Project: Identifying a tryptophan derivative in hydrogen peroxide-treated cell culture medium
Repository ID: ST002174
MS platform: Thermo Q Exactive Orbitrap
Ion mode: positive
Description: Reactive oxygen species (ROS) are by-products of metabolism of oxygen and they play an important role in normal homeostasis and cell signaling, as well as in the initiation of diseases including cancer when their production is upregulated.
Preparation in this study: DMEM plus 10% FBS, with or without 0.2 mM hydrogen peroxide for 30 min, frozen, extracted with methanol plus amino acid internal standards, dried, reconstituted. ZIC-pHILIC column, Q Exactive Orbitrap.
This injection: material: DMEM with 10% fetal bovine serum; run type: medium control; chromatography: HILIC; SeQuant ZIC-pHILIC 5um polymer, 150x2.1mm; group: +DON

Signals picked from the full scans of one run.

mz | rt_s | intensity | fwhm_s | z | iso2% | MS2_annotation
112.0871 | 228 | 6.9e5 | 5 | - | - |
84.0561 | 228 | 5.2e5 | 5 | - | - |
140.0816 | 228 | 3.8e5 | 5 | - | - |
97.0764 | 228 | 2.9e5 | 5 | - | - |
181.0256 | 230 | 1.6e6 | 14 | 1 | - | C5H10O5P+
198.0520 | 230 | 8.5e5 | 14 | 1 | - |
73.0766 | 234 | 8.7e5 | 5 | - | - |
98.0716 | 234 | 7.3e5 | 5 | - | - |
167.9933 | 238 | 3.7e5 | 12 | 1 | 5 |
194.0808 | 242 | 2.9e5 | 52 | - | - |
130.0862 | 248 | 5.2e5 | 27 | 1 | - |
151.0961 | 249 | 9.2e6 | 27 | 1 | - |
168.1226 | 249 | 4.1e6 | 26 | 1 | - | C6H18NO4+
89.0602 | 249 | 6.7e5 | 27 | 1 | - |
296.0426 | 257 | 3.0e5 | 23 | 1 | 37 |
298.0958 | 259 | 3.5e5 | 25 | 1 | 5 |
144.9818 | 260 | 1.2e7 | 19 | 1 | 46 |
237.9103 | 260 | 2.9e5 | 13 | 1 | - |
233.9142 | 262 | 2.0e6 | 13 | 1 | 87 |
130.9665 | 262 | 2.9e5 | 16 | - | - |
174.0545 | 263 | 4.4e5 | 34 | - | - |
131.0813 | 267 | 6.9e6 | 20 | 1 | - |
159.1124 | 267 | 9.1e5 | 22 | 1 | - |
88.0761 | 268 | 2.2e6 | 20 | 1 | 4 |
89.0714 | 269 | 3.0e6 | 18 | 1 | - |
123.0306 | 271 | 6.0e5 | 6 | - | - |
81.0175 | 273 | 6.5e5 | 18 | - | - |
123.0294 | 273 | 4.3e5 | 6 | - | - |
123.0311 | 274 | 7.1e5 | 7 | 1 | - |
79.0217 | 277 | 1.2e7 | 19 | 1 | - |
124.0523 | 277 | 5.0e5 | 16 | 1 | - |
123.0551 | 278 | 8.3e7 | 17 | 1 | - |
123.0797 | 280 | 1.1e6 | 15 | 1 | - |
123.0301 | 282 | 9.0e5 | 7 | 1 | - |
167.0922 | 284 | 6.0e6 | 24 | - | - |
97.0400 | 284 | 6.9e5 | 14 | 1 | - |
92.0374 | 284 | 6.2e5 | 596 | - | - |
168.0956 | 290 | 3.3e5 | 20 | - | - |
98.0717 | 295 | 7.6e5 | 5 | - | - |
112.0871 | 295 | 4.9e5 | 5 | - | - |
125.0822 | 295 | 3.9e5 | 43 | - | - |
122.0715 | 295 | 3.1e5 | 5 | - | - |
124.0869 | 295 | 3.0e5 | 72 | - | - |
170.1171 | 298 | 3.9e5 | 23 | - | - |
126.0661 | 300 | 5.4e5 | 18 | 1 | - |
148.0965 | 305 | 9.2e5 | 21 | 1 | - |
130.0862 | 305 | 8.6e5 | 21 | 1 | - |
158.1536 | 305 | 7.9e5 | 165 | - | - |
139.0500 | 312 | 3.6e5 | 26 | 1 | - |
202.1795 | 314 | 3.5e6 | 30 | 1 | - |
134.0810 | 320 | 7.8e5 | 17 | - | - |
106.0865 | 320 | 3.1e5 | 17 | - | - |
170.0807 | 321 | 7.3e6 | 18 | 1 | - |
152.0703 | 321 | 6.4e5 | 15 | 1 | - |
73.0766 | 327 | 1.6e6 | 6 | - | - |
98.0717 | 327 | 1.2e6 | 6 | - | - |
101.0713 | 327 | 7.8e5 | 6 | - | - |
112.0871 | 327 | 6.3e5 | 6 | - | - |
84.0562 | 327 | 6.3e5 | 6 | - | - |
140.0816 | 327 | 5.1e5 | 6 | - | - |
97.0765 | 327 | 3.4e5 | 6 | - | - |
335.1049 | 338 | 1.3e6 | 33 | 1 | 3 |
268.1030 | 354 | 5.7e6 | 20 | 1 | - |
134.0268 | 356 | 8.8e6 | 23 | 1 | 4 | Thiazolidine-4-carboxylic acid, C4H7NO2S [M+H]+
138.0338 | 356 | 8.1e6 | 23 | 1 | 4 |
88.0220 | 356 | 2.2e6 | 16 | 1 | 4 |
91.0257 | 356 | 2.0e6 | 23 | 1 | 3 |
220.1172 | 362 | 6.1e6 | 26 | 1 | - |
305.1234 | 362 | 4.2e6 | 27 | 1 | 1 |
353.1153 | 362 | 7.9e5 | 30 | 1 | 3 |
242.0991 | 367 | 1.3e6 | 27 | 1 | - |
154.0607 | 368 | 8.5e6 | 23 | 1 | - |
198.0868 | 371 | 6.1e5 | 24 | - | - |
150.1122 | 372 | 2.1e6 | 13 | 1 | - |
138.1275 | 372 | 9.4e5 | 31 | - | - |
136.0616 | 377 | 1.6e6 | 20 | 1 | - |
328.1380 | 377 | 2.8e5 | 28 | 1 | - |
114.0663 | 392 | 7.1e6 | 18 | 1 | - |
185.1102 | 396 | 3.6e5 | 18 | 1 | - |
166.1235 | 402 | 3.7e5 | 10 | 1 | - |
166.1242 | 403 | 6.2e5 | 13 | 1 | - |
176.1548 | 403 | 4.0e5 | 11 | - | - |
301.1707 | 403 | 3.1e5 | 24 | 1 | - |
176.0703 | 406 | 4.8e5 | 8 | - | - |
166.0858 | 407 | 6.6e7 | 17 | 1 | - |
120.0807 | 407 | 2.4e7 | 17 | 1 | - |
103.0545 | 407 | 2.0e6 | 17 | 1 | - |
149.0230 | 407 | 9.5e5 | 21 | - | - |
118.0653 | 407 | 6.2e5 | 16 | 1 | - |
176.1129 | 408 | 4.7e7 | 17 | - | - |
212.0944 | 408 | 1.8e7 | 29 | - | - | C7H18NO4S+
129.1044 | 408 | 1.4e7 | 17 | - | - |
175.1098 | 408 | 3.7e6 | 17 | - | - |
294.1536 | 408 | 1.6e6 | 25 | 1 | 2 |
111.0812 | 408 | 9.9e5 | 16 | - | - |
128.1013 | 408 | 8.3e5 | 16 | - | - |
210.0494 | 408 | 3.5e5 | 21 | 1 | - |
166.0501 | 410 | 6.1e5 | 13 | 1 | - |
166.1252 | 410 | 5.7e5 | 9 | 1 | - |
120.0571 | 410 | 3.2e5 | 8 | - | - |
